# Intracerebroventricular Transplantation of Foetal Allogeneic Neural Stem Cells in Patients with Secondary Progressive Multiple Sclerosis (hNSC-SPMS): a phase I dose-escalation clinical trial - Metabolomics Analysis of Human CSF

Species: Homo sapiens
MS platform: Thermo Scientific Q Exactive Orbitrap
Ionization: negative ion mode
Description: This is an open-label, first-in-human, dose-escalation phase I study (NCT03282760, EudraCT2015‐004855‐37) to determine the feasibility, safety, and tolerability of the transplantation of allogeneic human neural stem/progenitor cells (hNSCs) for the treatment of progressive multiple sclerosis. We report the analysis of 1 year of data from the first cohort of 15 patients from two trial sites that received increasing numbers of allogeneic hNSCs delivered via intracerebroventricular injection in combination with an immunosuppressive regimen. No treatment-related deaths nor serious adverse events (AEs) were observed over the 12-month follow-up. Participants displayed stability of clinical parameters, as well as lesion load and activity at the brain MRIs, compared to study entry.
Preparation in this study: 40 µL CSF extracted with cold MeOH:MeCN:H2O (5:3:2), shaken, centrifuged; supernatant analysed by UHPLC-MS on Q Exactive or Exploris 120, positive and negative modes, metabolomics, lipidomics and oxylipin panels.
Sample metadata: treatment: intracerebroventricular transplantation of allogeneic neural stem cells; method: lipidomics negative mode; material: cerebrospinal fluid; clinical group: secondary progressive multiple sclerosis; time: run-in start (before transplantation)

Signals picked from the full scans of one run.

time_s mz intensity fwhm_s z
16 244.9158 1.5e5 10 -
16 464.8839 1.5e5 9 -
16 286.9454 1.5e5 6 -
16 408.9223 1.5e5 10 -
16 524.8398 1.4e5 8 -
16 658.7680 1.4e5 6 -
16 518.8056 1.4e5 9 -
16 692.6828 1.3e5 6 -
16 448.7563 1.3e5 6 -
16 606.8439 1.3e5 6 -
16 758.8241 1.2e5 8 -
16 762.8186 1.2e5 6 -
16 450.9520 1.2e5 6 -
18 338.9378 2.9e6 10 1
18 420.9412 1.4e6 10 1
18 269.0884 1.2e6 5 -
18 198.9752 1.1e6 11 -
18 502.9445 1.0e6 11 1
18 179.0556 8.9e5 8 -
18 562.9002 6.6e5 10 -
18 560.9031 6.6e5 10 -
18 642.9066 4.5e5 10 -
18 266.9635 4.2e5 13 -
18 274.8799 4.1e5 9 -
18 644.9036 4.0e5 10 -
18 272.8828 3.8e5 10 -
18 200.9723 3.5e5 11 -
18 702.8625 3.1e5 10 -
18 326.9193 2.9e5 10 -
18 201.0379 2.9e5 5 -
18 700.8654 2.7e5 10 -
18 406.9254 2.7e5 10 -
18 622.8562 2.5e5 9 -
18 726.9073 2.4e5 9 -
18 724.9096 2.3e5 10 -
18 620.7757 2.2e5 8 -
18 488.9287 2.0e5 11 -
18 562.8168 2.0e5 9 -
18 596.7313 1.9e5 8 -
18 784.8654 1.7e5 9 -
18 438.8860 1.6e5 9 -
18 310.9899 1.5e5 10 -
18 496.8449 1.5e5 8 -
18 538.7726 1.5e5 8 -
18 472.8001 1.5e5 8 -
18 548.8846 1.5e5 9 -
18 494.8479 1.5e5 8 -
18 678.7350 1.4e5 8 -
18 490.9256 1.4e5 9 -
18 704.8599 1.4e5 6 -
18 424.9349 1.4e5 9 -
18 702.7796 1.3e5 8 -
18 646.9009 1.3e5 9 -
18 622.7726 1.3e5 8 -
18 618.7785 1.3e5 8 -
18 354.8860 1.3e5 9 -
18 782.8687 1.3e5 9 -
18 184.9593 1.2e5 11 -
18 572.9290 1.2e5 10 -
18 356.8830 1.2e5 11 -
18 600.8096 1.2e5 8 -
18 480.8139 1.2e5 9 -
19 362.9825 3.3e6 12 1
19 280.9791 3.0e6 11 1
19 444.9856 1.9e6 12 1
19 171.0269 8.6e5 11 -
19 584.9476 8.4e5 11 1
19 348.9667 6.1e5 13 -
19 296.9272 5.1e5 10 -
19 666.9511 5.1e5 8 -
19 181.0713 4.6e5 5 -
19 298.9243 3.3e5 10 -
19 378.9305 3.2e5 10 -
19 460.9340 3.2e5 8 -
19 227.0650 3.0e5 13 -
19 584.8644 2.8e5 8 -
19 668.8652 2.5e5 9 -
19 644.8204 2.1e5 9 -
19 380.9274 2.0e5 10 -
19 364.8959 2.0e5 10 -
19 238.9682 2.0e5 8 -
19 436.8891 2.0e5 9 -
19 502.8613 1.9e5 9 -
19 350.9636 1.8e5 12 -
19 570.9321 1.8e5 11 -
19 504.8585 1.8e5 9 -
19 462.9309 1.8e5 10 -
19 542.9370 1.8e5 10 -
19 185.0426 1.7e5 11 -
19 560.8195 1.7e5 9 -
19 161.0448 1.6e5 10 -
19 642.8235 1.6e5 8 -
19 520.8894 1.6e5 8 -
19 726.8238 1.5e5 5 -
19 518.8926 1.4e5 9 -
19 544.9340 1.4e5 6 -
19 340.8515 1.4e5 11 -
19 806.9124 1.4e5 9 -
19 808.9096 1.3e5 9 -
19 542.8520 1.3e5 9 -
19 422.8551 1.3e5 9 -
19 624.8562 1.3e5 6 -
20 305.0236 6.8e6 8 1
20 387.0268 6.1e6 8 1
20 223.0201 3.5e6 8 1
20 469.0298 3.5e6 7 1
20 551.0332 2.1e6 7 1
20 526.9887 1.4e6 8 1
20 633.0365 1.2e6 7 1
20 608.9922 1.2e6 7 1
20 320.9717 7.9e5 8 -
20 715.0399 6.3e5 6 1
20 690.9953 6.2e5 7 1
20 402.9748 5.7e5 8 -
20 484.9781 5.2e5 7 1
20 608.9092 4.6e5 7 -
20 690.9123 3.9e5 6 -
20 526.9056 3.8e5 7 -
20 430.9697 3.7e5 12 -
20 512.9729 3.2e5 9 -
20 668.9481 3.1e5 8 -
20 417.0376 2.8e5 6 -
20 666.8685 2.8e5 6 -
20 772.9983 2.8e5 6 -
20 610.9057 2.8e5 7 -
20 566.9813 2.7e5 7 -
20 444.9024 2.6e5 7 -
20 335.0345 2.5e5 9 -
20 748.9537 2.5e5 6 -
20 692.9093 2.5e5 6 -
20 586.8615 2.5e5 8 -
20 322.9686 2.3e5 10 -
20 528.9025 2.1e5 7 -
20 748.8718 2.1e5 5 -
20 854.9186 2.0e5 5 -
20 181.0088 2.0e5 13 -
20 774.9126 1.9e5 5 -
20 750.8685 1.9e5 5 -
20 404.9716 1.8e5 10 -
20 676.9795 1.8e5 6 -
20 750.9514 1.8e5 9 -
20 499.0408 1.7e5 9 -
20 446.8995 1.5e5 7 -
20 566.8979 1.5e5 6 -
20 212.0902 1.5e5 9 -
20 832.8725 1.5e5 5 -
20 830.9564 1.4e5 6 -
20 253.0309 1.4e5 10 -
20 724.8271 1.4e5 6 -
20 542.9625 1.4e5 7 -
20 306.9560 1.4e5 8 -
20 855.0017 1.3e5 5 -
20 856.9161 1.3e5 5 -
20 652.9352 1.2e5 10 -
20 648.9009 1.2e5 5 -
20 432.9664 1.2e5 11 -
20 830.8749 1.2e5 5 -
22 141.0159 1.1e7 9 1
22 345.0160 1.3e6 8 1
22 291.0079 1.2e6 8 1
22 373.0110 1.1e6 9 1
22 427.0191 1.0e6 7 1
22 574.9943 7.8e5 7 1
22 455.0143 7.5e5 8 1
22 550.9501 7.4e5 7 1
22 509.0223 7.3e5 7 1
22 656.9977 7.2e5 6 1
22 632.9533 6.5e5 7 1
22 537.0174 5.8e5 7 1
22 127.0001 5.6e5 11 -
22 263.0128 5.3e5 8 -
22 468.9466 5.0e5 7 -
22 714.9567 5.0e5 7 1
22 209.0040 4.3e5 10 -
22 739.0012 4.1e5 6 1
22 619.0208 3.7e5 7 1
22 796.9603 3.2e5 5 -
22 594.9765 3.0e5 8 -
22 821.0044 2.8e5 6 -
22 797.0426 2.6e5 5 -
22 772.9157 2.6e5 6 -
22 591.0257 2.5e5 7 -
22 614.9868 2.5e5 6 -
22 701.0240 2.3e5 6 -
22 700.9408 2.0e5 6 -
22 388.9404 2.0e5 11 -
22 485.0040 2.0e5 6 -
22 672.9456 2.0e5 5 -
22 878.9632 1.9e5 5 -
22 470.9438 1.9e5 7 -
22 696.9902 1.9e5 5 -
22 567.0069 1.9e5 6 -
22 508.9390 1.8e5 6 -
22 590.9425 1.8e5 6 -
22 403.0006 1.7e5 7 -
22 454.9311 1.4e5 7 -
22 754.9458 1.2e5 4 -
23 410.9878 1.2e6 8 1
23 492.9912 7.1e5 8 1
23 304.9403 3.5e5 8 -
23 536.9341 2.2e5 6 -
23 618.9373 2.0e5 6 -
23 222.9366 1.9e5 8 -
23 532.9834 1.9e5 6 -
23 225.0074 1.8e5 9 -
23 495.0074 1.8e5 7 -
23 903.0071 1.4e5 4 -
23 782.9438 1.4e5 4 -
23 306.9373 1.2e5 6 -
23 590.9681 1.2e5 5 -
23 806.9885 1.2e5 4 -
24 328.9847 7.4e5 7 1
24 246.9813 5.2e5 7 -
24 560.9784 2.8e5 7 -
24 642.9818 2.7e5 7 -
24 478.9752 2.5e5 7 -
24 413.0037 2.0e5 9 -
24 724.9851 1.7e5 6 -
24 372.9277 1.6e5 7 -
24 368.9772 1.4e5 6 -
24 141.0522 1.4e5 9 -
24 396.9720 3.8e5 8 -
24 331.0004 2.8e5 9 -
24 314.9691 2.4e5 6 -
24 450.9805 1.7e5 7 -
25 261.0986 3.5e5 14 -
31 149.0086 1.6e6 14 -
31 150.0082 1.7e5 15 1
31 151.0054 1.3e5 11 -
32 166.0396 2.8e5 13 -
32 165.0400 2.6e6 14 1
33 241.0389 1.6e5 8 -
43 160.8918 1.5e5 52 -
44 159.8930 1.4e5 50 -
46 178.0979 1.4e5 66 -
49 162.8926 2.0e5 55 -
49 156.8939 1.2e5 45 -
67 222.6778 1.9e5 3 -
67 223.3767 3.7e5 2 1
67 141.0158 3.1e5 4 -
67 222.6833 1.5e5 3 -
67 239.4467 1.3e5 2 -
71 141.0158 2.3e5 2 -
73 141.0158 2.4e5 6 -
80 141.0158 1.9e5 8 -
82 318.0364 1.7e5 5 -
82 331.0529 1.4e5 7 1
83 317.0370 8.5e5 6 -
85 298.0462 2.8e5 15 -
85 299.0439 2.1e5 9 -
85 297.0472 1.6e6 15 -
86 473.2182 1.5e6 5 1
86 459.2031 1.8e5 6 1
87 201.0250 8.6e5 115 1
87 285.0652 4.1e5 6 1
87 301.0776 2.3e5 7 -
87 223.3804 1.3e5 3 -
87 158.9745 1.2e5 23 -
88 223.0280 1.3e8 7 1
88 239.0594 4.7e7 7 -
88 240.0591 6.0e6 7 1
88 241.0564 4.7e6 7 1
88 226.0243 1.1e6 6 1
88 227.0217 4.2e5 7 -
88 438.8333 1.6e5 6 -
88 223.3755 6.4e5 2 1
88 222.6783 5.3e5 3 -
88 239.4452 2.1e5 2 -
88 238.6713 1.8e5 3 -
88 222.6837 1.6e5 5 -
90 203.0226 1.3e5 91 -
93 265.1481 2.9e5 5 -
96 225.0075 2.9e5 26 -
100 187.0091 1.3e5 107 -
101 313.0788 9.2e6 5 1
101 298.0471 1.7e6 5 -
101 299.0441 1.1e6 5 -
101 315.0583 3.7e5 7 -
101 316.0742 1.7e5 5 1
101 300.0434 1.5e5 4 1
102 331.0529 2.3e5 6 -
104 473.2183 2.0e6 5 1
105 459.2030 2.2e5 5 1
107 299.0809 3.4e6 6 1
107 285.0654 5.8e5 6 -
107 167.0193 2.1e5 7 -
110 293.1797 1.3e5 4 -
111 265.1481 3.7e5 5 1
113 297.1531 1.4e5 14 1
115 359.0478 1.3e5 8 1
115 371.0661 8.6e5 12 1
119 165.0399 2.5e7 4 1
119 166.0396 2.6e6 4 1
119 339.2001 1.9e5 5 1
119 149.0085 1.9e7 4 1
119 150.0081 2.0e6 4 1
119 167.0192 1.9e5 5 -
120 389.0767 3.4e7 4 1
120 435.0821 2.4e6 3 1
120 449.0978 1.6e6 4 1
120 425.0535 1.3e6 4 1
120 317.0370 8.1e5 3 -
120 449.0437 6.8e5 3 1
120 671.1003 3.7e5 2 1
120 393.0704 3.6e5 3 1
120 599.0608 3.2e5 2 1
120 521.0830 1.9e5 3 1
120 318.0361 1.6e5 4 -
120 471.0802 1.5e5 4 1
120 453.0729 1.2e5 5 -
121 313.0787 1.6e7 6 1
121 298.0467 2.5e6 6 -
121 135.0471 1.4e5 6 -
121 297.0472 1.3e7 6 -
121 299.0439 1.7e6 5 -
121 300.0436 2.2e5 6 1
122 316.0744 3.0e5 6 1
123 311.1690 4.0e5 12 1
123 205.1593 2.1e5 4 1
129 293.1796 2.1e5 5 1
131 325.1845 3.4e5 7 1
131 403.0922 3.3e6 4 1
131 361.2598 1.8e5 4 1
133 239.0594 5.1e7 4 -
133 224.0276 2.3e7 4 1
133 225.0250 1.6e7 4 1
133 240.0583 6.4e6 4 1
133 241.0564 5.2e6 4 1
133 373.0453 4.0e6 29 -
133 223.3762 7.7e5 3 1
133 497.0932 2.9e5 5 -
133 222.6834 2.8e5 3 -
133 239.4459 2.5e5 3 -
133 438.8326 1.9e5 4 -
133 499.0904 1.7e5 6 1
133 321.0505 1.6e5 3 1
133 222.9363 1.4e5 3 -
133 238.6708 1.3e5 3 -
134 222.6777 4.0e5 3 -
134 165.2617 1.6e5 4 -
134 149.1986 1.2e5 4 -
135 316.0750 1.5e5 5 -
135 373.0995 1.4e5 6 -
135 141.0158 1.3e5 23 -
136 433.3171 1.5e5 12 -
137 387.0975 5.2e5 6 1
138 449.0616 2.1e5 7 1
138 493.0699 2.0e5 3 1
138 164.8170 1.3e5 7 -
138 339.2001 2.4e5 7 1
138 165.2617 2.1e5 2 -
138 508.0854 1.4e5 4 -
138 164.8200 1.3e5 2 -
139 167.0192 2.8e5 11 -
139 165.0399 4.9e7 5 1
139 166.0395 5.0e6 5 1
139 150.0081 3.6e6 6 1
139 150.9878 3.4e5 7 -
139 210.0659 1.5e5 5 -
139 149.0085 3.6e7 6 1
139 209.0666 1.6e6 6 1
140 376.0422 1.5e5 21 -
140 319.0337 2.2e5 7 -
141 389.0767 6.5e7 6 1
141 449.0435 5.7e6 4 1
141 435.0820 4.2e6 8 1
141 449.0977 2.8e6 6 1
141 599.0604 2.0e6 9 1
141 671.1001 1.9e6 3 1
141 425.0534 1.7e6 6 1
141 317.0370 1.3e6 6 -
141 377.0040 8.4e5 4 1
141 393.0702 6.3e5 7 1
141 452.0725 4.0e5 14 -
141 304.9644 3.9e5 3 -
141 419.0507 3.5e5 6 1
141 509.0099 3.1e5 12 1
141 509.0643 3.1e5 5 1
141 471.0798 2.8e5 6 1
141 359.0842 2.8e5 14 -
141 743.1396 2.8e5 5 -
141 318.0361 2.6e5 6 -
141 282.9949 2.5e5 18 -
141 479.1083 1.7e5 8 1
141 226.9867 1.7e5 5 -
141 232.9243 1.6e5 3 -
141 581.0488 1.6e5 5 1
141 434.0671 1.4e5 7 -
141 347.0114 1.3e5 3 -
141 457.0643 1.3e5 7 1
141 745.1393 1.2e5 4 1
142 240.0638 3.0e5 7 -
142 433.0665 2.8e5 15 -
142 431.3017 2.1e5 13 -
142 255.2329 8.9e6 5 -
142 645.3173 4.7e5 4 1
142 389.8787 1.6e5 5 -
142 375.0249 1.4e5 15 -
142 257.2397 1.3e5 5 -
143 312.0988 1.7e5 4 -
